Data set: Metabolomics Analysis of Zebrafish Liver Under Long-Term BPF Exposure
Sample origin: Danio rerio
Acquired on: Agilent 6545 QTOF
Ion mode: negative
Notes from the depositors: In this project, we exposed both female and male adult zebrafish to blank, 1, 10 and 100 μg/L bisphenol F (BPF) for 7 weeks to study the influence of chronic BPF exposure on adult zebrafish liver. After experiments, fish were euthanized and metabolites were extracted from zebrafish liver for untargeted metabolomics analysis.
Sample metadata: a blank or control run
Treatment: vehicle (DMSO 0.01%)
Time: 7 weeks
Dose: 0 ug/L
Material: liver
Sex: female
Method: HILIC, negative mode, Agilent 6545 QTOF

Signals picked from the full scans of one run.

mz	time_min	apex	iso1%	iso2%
263.1	6.66	4.8e2	-	-
231.1	6.66	3.9e2	-	-
466.1	6.66	3.9e2	-	-
683.2	6.68	7.3e2	-	-
523.1	6.68	5.9e2	-	-
496.2	6.68	5.4e2	-	-
342.1	6.68	5.1e2	-	-
115.1	6.68	3.6e2	-	-
295.1	6.70	6.0e2	-	-
282.1	6.70	4.8e2	-	-
292.9	6.71	4.4e2	-	-
116.9	6.71	4.0e2	-	-
123.0	6.71	4.0e2	-	-
182.0	6.73	7.0e2	-	-
336.9	6.73	4.6e2	-	-
262.1	6.73	4.4e2	-	-
87.0	6.73	4.2e2	-	-
143.1	6.73	3.7e2	-	-
135.9	6.73	3.6e2	-	-
249.1	6.75	4.9e2	-	-
201.0	6.75	3.5e2	-	-
85.0	6.76	3.1e2	-	-
520.0	6.78	7.1e2	-	-
263.1	6.78	5.2e2	-	-
83.0	6.80	4.5e2	-	-
326.9	6.81	6.7e2	-	-
766.1	6.81	3.7e2	-	-
516.2	6.81	3.2e2	-	-
268.9	6.81	2.4e2	-	-
285.0	6.83	7.0e2	-	-
188.1	6.83	5.8e2	-	-
653.1	6.83	4.0e2	-	-
223.0	6.85	6.3e2	-	-
648.2	6.85	5.1e2	-	-
382.6	6.85	4.1e2	-	-
272.1	6.90	4.9e2	-	-
293.1	6.95	6.2e2	-	-
234.1	6.96	2.8e2	-	-
288.1	7.00	3.0e2	-	-
143.1	7.01	3.6e2	-	-
225.1	7.01	3.5e2	-	-
398.0	7.03	5.3e2	-	-
231.1	7.03	3.9e2	-	-
124.0	7.05	5.5e2	-	-
254.0	7.05	4.7e2	-	-
250.1	7.06	5.1e2	-	-
154.9	7.06	4.2e2	-	-
166.1	7.08	4.5e2	-	-
115.0	7.13	6.0e2	-	-
124.0	7.13	5.6e2	-	-
216.1	7.15	4.0e2	-	-
160.1	7.15	3.6e2	-	-
168.0	7.16	5.3e2	-	-
209.0	7.20	4.4e2	-	-
636.2	7.23	5.6e2	-	-
129.0	7.23	4.6e2	-	-
345.0	7.25	6.1e2	-	-
177.0	7.25	4.1e2	-	-
300.0	7.25	3.4e2	-	-
675.2	7.26	7.2e2	-	-
251.0	7.26	5.1e2	-	-
154.9	7.26	4.0e2	-	-
85.0	7.26	3.6e2	-	-
121.0	7.28	3.0e2	-	-
339.9	7.28	2.8e2	-	-
270.0	7.30	5.9e2	-	-
649.2	7.30	5.8e2	-	-
210.0	7.30	4.1e2	-	-
191.0	7.30	3.0e2	-	-
401.0	7.31	5.1e2	-	-
827.2	7.31	4.1e2	-	-
497.0	7.31	3.0e2	-	-
479.0	7.31	2.7e2	-	-
105.9	7.33	2.8e2	-	-
89.0	7.33	2.5e2	-	-
324.9	7.35	5.9e2	-	-
247.0	7.35	4.9e2	-	-
160.0	7.36	4.2e2	-	-
487.1	7.40	5.9e2	-	-
239.0	7.43	4.0e2	-	-
281.1	7.45	6.1e2	-	-
714.2	7.45	3.9e2	-	-
192.0	7.47	3.5e2	-	-
851.2	7.50	5.8e2	-	-
286.1	7.52	4.3e2	-	-
307.0	7.52	4.1e2	-	-
399.0	7.53	3.3e2	-	-
191.0	7.53	3.3e2	-	-
385.0	7.53	3.2e2	-	-
166.1	7.55	3.1e2	-	-
106.0	7.57	6.8e2	-	-
236.0	7.57	6.0e2	-	-
601.1	7.57	3.3e2	-	-
256.2	7.57	3.2e2	-	-
83.0	7.57	3.2e2	-	-
202.0	7.58	5.7e2	-	-
330.9	7.58	4.0e2	-	-
124.0	7.60	5.8e2	-	-
234.9	7.60	4.4e2	-	-
312.9	7.60	4.1e2	-	-
106.0	7.62	6.1e2	-	-
333.1	7.62	2.8e2	-	-
89.0	7.65	5.4e2	-	-
222.0	7.65	4.8e2	-	-
272.9	7.65	4.2e2	-	-
317.0	7.65	3.2e2	-	-
231.0	7.67	6.3e2	-	-
71.0	7.67	5.7e2	-	-
196.9	7.67	3.6e2	-	-
124.0	7.67	3.2e2	-	-
339.9	7.67	3.0e2	-	-
357.0	7.73	5.9e2	-	-
157.1	7.73	3.7e2	-	-
117.0	7.73	2.7e2	-	-
763.2	7.77	4.6e2	-	-
115.1	7.77	4.2e2	-	-
85.0	7.77	2.9e2	-	-
236.0	7.78	3.8e2	-	-
245.1	7.82	6.7e2	-	-
337.0	7.82	4.5e2	-	-
217.0	7.82	3.2e2	-	-
341.1	7.87	3.5e2	-	-
503.2	7.88	4.2e2	-	-
545.2	7.88	3.5e2	-	-
403.0	7.92	3.2e2	-	-
185.0	7.97	5.8e2	-	-
83.0	8.00	3.7e2	-	-
528.0	8.03	3.4e2	-	-
232.9	8.08	6.8e2	-	-
145.0	8.08	6.1e2	-	-
143.1	8.10	2.7e2	-	-
129.0	8.17	6.2e2	-	-
123.0	8.17	3.0e2	-	-
372.0	8.18	3.9e2	-	-
89.0	8.18	3.7e2	-	-
543.9	8.30	3.4e2	-	-
338.8	8.32	4.4e2	-	-
260.9	8.33	6.7e2	-	-
292.8	8.33	6.3e2	-	-
436.8	8.33	6.3e2	-	-
300.9	8.33	3.5e2	-	-
374.8	8.35	3.8e2	-	-
320.8	8.38	3.8e2	-	-
97.0	8.43	4.8e2	-	-
282.9	8.43	3.4e2	-	-
244.9	8.48	5.6e2	-	-
228.9	8.50	4.8e2	-	-
85.0	8.52	6.0e2	-	-
151.0	8.52	2.6e2	-	-
989.3	8.55	2.4e2	-	-
97.0	8.57	5.7e2	-	-
305.1	8.65	5.4e2	-	-
85.0	8.67	2.9e2	-	-
97.0	8.77	6.8e2	-	-
85.0	8.80	2.8e2	-	-
199.0	8.87	2.6e2	-	-
105.9	8.87	2.5e2	-	-
97.0	8.90	6.2e2	-	-
256.2	9.02	3.1e2	-	-
522.0	9.05	2.5e2	-	-
155.9	9.12	2.6e2	-	-
85.0	9.13	3.1e2	-	-
89.0	9.17	3.6e2	-	-
143.1	9.17	3.0e2	-	-
293.2	9.17	2.9e2	-	-
191.0	9.20	7.1e2	-	-
105.9	9.22	2.7e2	-	-
85.0	9.25	2.8e2	-	-
101.1	9.32	2.8e2	-	-
199.0	9.35	2.5e2	-	-
85.0	9.45	3.8e2	-	-
121.0	9.45	3.0e2	-	-
234.9	9.50	2.8e2	-	-
115.1	9.53	4.1e2	-	-
270.0	9.73	3.1e2	-	-
143.1	9.73	3.1e2	-	-
208.9	9.80	4.4e2	-	-
105.9	9.80	2.7e2	-	-
256.2	9.83	3.4e2	-	-
143.1	10.03	3.8e2	-	-
116.9	10.32	3.1e2	-	-
292.9	10.35	6.2e2	-	-
234.9	10.48	2.9e2	-	-
157.0	10.50	3.4e2	-	-
116.9	10.50	3.3e2	-	-
256.2	10.50	3.2e2	-	-
85.0	10.58	2.6e2	-	-
233.9	10.74	3.9e2	-	-
256.2	10.77	3.3e2	-	-
208.9	10.97	3.0e2	-	-
157.0	10.99	3.1e2	-	-
155.9	10.99	2.9e2	-	-
115.1	11.00	3.2e2	-	-
256.2	11.19	2.8e2	-	-
135.9	11.25	2.6e2	-	-
157.1	11.32	2.7e2	-	-
208.9	11.35	3.3e2	-	-
105.9	11.44	3.8e2	-	-
115.1	11.54	3.7e2	-	-
250.0	11.54	3.7e2	-	-
143.1	11.55	3.1e2	-	-
256.2	11.57	3.6e2	-	-
234.9	11.59	3.2e2	-	-
194.9	11.70	3.6e2	-	-
157.0	11.74	3.6e2	-	-
250.0	11.84	2.6e2	-	-
133.0	11.87	3.7e2	-	-
157.0	11.87	3.7e2	-	-
115.1	11.90	3.4e2	-	-
191.0	11.95	2.7e2	-	-
256.2	12.05	3.1e2	-	-
233.9	12.10	3.8e2	-	-
250.0	12.19	2.7e2	-	-
155.9	12.34	2.8e2	-	-
115.1	12.42	2.8e2	-	-
157.0	12.49	3.5e2	-	-
233.9	12.52	4.0e2	-	-
256.2	12.54	3.1e2	-	-
133.0	12.62	2.6e2	-	-
85.0	12.64	2.4e2	-	-
105.9	12.74	3.8e2	-	-
115.1	12.79	3.3e2	-	-
133.0	12.95	2.4e2	-	-
105.9	13.64	3.2e2	-	-
156.9	13.69	3.8e2	-	-
208.9	14.02	4.4e2	-	-
105.9	14.12	2.9e2	-	-
293.2	14.16	4.4e2	-	-
256.2	14.16	2.9e2	-	-
133.0	14.22	2.6e2	-	-
97.0	14.29	5.2e2	-	-
191.0	14.49	5.0e2	-	-
293.2	14.74	4.2e2	-	-
115.1	14.86	3.0e2	-	-
156.9	14.89	3.0e2	-	-
97.0	14.96	4.8e2	-	-
256.2	15.26	2.6e2	-	-
293.2	15.29	4.1e2	-	-
156.9	15.42	3.5e2	-	-
293.2	15.64	4.0e2	-	-
97.0	15.81	5.2e2	-	-
293.2	15.96	4.9e2	-	-
310.9	16.01	6.9e2	-	-
293.0	16.01	4.9e2	-	-
415.0	16.11	2.6e2	-	-
958.0	16.21	3.0e2	-	-
281.0	16.22	2.8e2	-	-
183.0	16.27	4.1e2	-	-
445.0	16.27	3.3e2	-	-
265.0	16.29	3.6e2	-	-
415.0	16.31	2.7e2	-	-
99.0	16.37	4.4e2	-	-
246.0	16.52	3.0e2	-	-
196.0	16.59	3.2e2	-	-
491.0	16.62	2.9e2	-	-
281.0	16.64	3.2e2	-	-
491.0	16.81	2.7e2	-	-
265.0	16.82	3.7e2	-	-
984.0	16.99	3.4e2	-	-
85.0	16.99	2.6e2	-	-
265.0	17.21	2.7e2	-	-
183.0	17.31	2.5e2	-	-
325.0	17.39	2.9e2	-	-
265.0	17.68	2.5e2	-	-
196.0	17.74	3.5e2	-	-
249.0	17.79	3.8e2	-	-
281.0	17.93	2.4e2	-	-
281.0	18.16	2.7e2	-	-
325.0	18.18	3.4e2	-	-
445.0	18.19	3.6e2	-	-
491.0	18.24	3.1e2	-	-
196.0	18.29	3.2e2	-	-
246.0	18.38	2.7e2	-	-
265.0	18.39	3.0e2	-	-
281.0	18.49	2.6e2	-	-
85.0	18.53	3.2e2	-	-
103.0	18.69	2.5e2	-	-
491.0	18.71	3.0e2	-	-
491.0	18.94	3.0e2	-	-
196.0	19.19	2.9e2	-	-
246.0	19.21	2.8e2	-	-
265.0	19.24	2.6e2	-	-
491.0	19.49	3.1e2	-	-
183.0	19.81	2.7e2	-	-
103.0	19.86	3.2e2	-	-
491.0	19.91	3.2e2	-	-
196.0	19.91	2.7e2	-	-
85.0	19.93	3.0e2	-	-
281.0	19.98	3.6e2	-	-
246.0	20.08	2.8e2	-	-
196.0	20.23	2.9e2	-	-
984.0	20.28	3.4e2	-	-
325.0	20.36	2.5e2	-	-
85.0	20.55	3.2e2	-	-
196.0	20.61	3.5e2	-	-
281.0	20.63	3.3e2	-	-
183.0	20.65	2.3e2	-	-
491.0	20.68	2.5e2	-	-
325.0	20.80	2.4e2	-	-
95.0	20.95	2.5e2	-	-
85.0	20.96	3.1e2	-	-
491.0	21.16	2.6e2	-	-
265.0	21.20	2.5e2	-	-
103.0	21.21	3.1e2	-	-
85.0	21.25	3.0e2	-	-
196.0	21.45	2.7e2	-	-
95.0	21.53	3.3e2	-	-
325.0	21.65	2.8e2	-	-
183.0	21.71	2.7e2	-	-
265.0	21.71	2.3e2	-	-
249.0	21.78	3.7e2	-	-
103.0	22.16	3.6e2	-	-
491.0	22.25	2.5e2	-	-
95.0	22.38	4.0e2	-	-
196.0	22.43	2.7e2	-	-
281.0	22.53	2.8e2	-	-
491.0	22.70	3.0e2	-	-
95.0	22.80	2.6e2	-	-
196.0	22.90	2.9e2	-	-
281.0	23.20	2.7e2	-	-
85.0	23.23	2.7e2	-	-
85.0	23.78	3.6e2	-	-
